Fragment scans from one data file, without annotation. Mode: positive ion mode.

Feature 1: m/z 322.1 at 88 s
strong (>30%): 80.5 189.1 322.1 322.1
medium (5-30%): 86.1 86.1 86.1 112.6 136.7 146.1 154.6 163.8 165.5 169.9 180.6 189.0 189.0 189.1 189.2 189.2 189.3 193.6 193.6 193.7 193.8 201.3 201.3 201.4 204.3 215.6 280.1 303.0 304.1 316.8 316.9 316.9

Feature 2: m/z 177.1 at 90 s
strong (>30%): 177.1
medium (5-30%): 56.1 64.2 67.3 69.9 72.8 80.5 80.5 80.5 86.1 86.1 115.1 136.8 165.5
weak (<5%): 52.0 56.3 75.1 81.0 81.3 86.0 86.1 86.1 86.1 86.1 124.5 136.8 138.3 146.1 147.1 147.1 149.1 154.6 169.9 173.9

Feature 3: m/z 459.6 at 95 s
strong (>30%): 189.1 322.1
medium (5-30%): 115.1 136.8 163.8 165.5 169.9 189.0 189.1 189.2 189.2 201.3 201.3 201.4 215.6 215.6 225.2 241.5 258.6 280.1 304.0 316.9 337.7 345.9 397.1 397.1 429.4 459.6
weak (<5%): 147.1 154.6 189.0 193.7 193.8 194.6 197.0 335.9

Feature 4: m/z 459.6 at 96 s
strong (>30%): 169.9 189.1 201.4 322.1 459.6
medium (5-30%): 115.1 146.1 163.8 165.5 176.5 184.9 189.0 189.1 189.2 193.7 193.8 201.3 201.4 210.4 215.6 225.2 241.5 280.1 304.0 316.9 316.9 322.2 322.2 337.7 358.0 391.2 397.0 397.1 397.2 429.4 459.7

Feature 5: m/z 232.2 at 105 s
strong (>30%): 80.5 85.0 173.1 189.1
medium (5-30%): 56.1 79.2 80.5 80.5 81.0 86.0 86.1 86.1 86.1 107.4 136.7 165.5 169.9 173.9 176.5 176.5 184.9 189.1 193.7 201.4 201.4 201.4 204.3 215.6 225.2 232.2
weak (<5%): 86.1 115.1 131.1 146.1 193.8 193.8

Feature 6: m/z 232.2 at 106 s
strong (>30%): 80.5 85.0 173.1 189.1 189.1
medium (5-30%): 70.6 74.2 80.5 86.0 86.1 86.1 86.1 106.8 115.1 136.8 146.1 165.5 169.9 173.9 176.5 176.5 184.9 189.0 189.0 189.1 189.2 189.2 189.2 189.2 194.6 201.4 201.4 204.3 210.4 215.6 215.6

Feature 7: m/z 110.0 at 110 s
strong (>30%): 83.0 89.5
medium (5-30%): 69.0 78.0 80.5 98.5

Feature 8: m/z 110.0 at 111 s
strong (>30%): 83.0 89.5
medium (5-30%): 69.0 78.0 80.5 98.5

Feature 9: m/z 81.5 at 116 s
strong (>30%): 61.0
medium (5-30%): 52.6 56.3 56.4 58.9 60.9 61.2 61.3 62.5 62.6 67.4 72.3

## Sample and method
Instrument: LTQ Orbitrap Discovery (Thermo Scientific)
Run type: standard
Material: standard: -Butyryl_carnitine
Dataset: MetaboLights MTBLS20 - GNPS Annotation of the human adult urinary metabolome and metabolite identification using ultra high performance liquid chromatography coupled to a LTQ-Orbitrap mass spectrometer
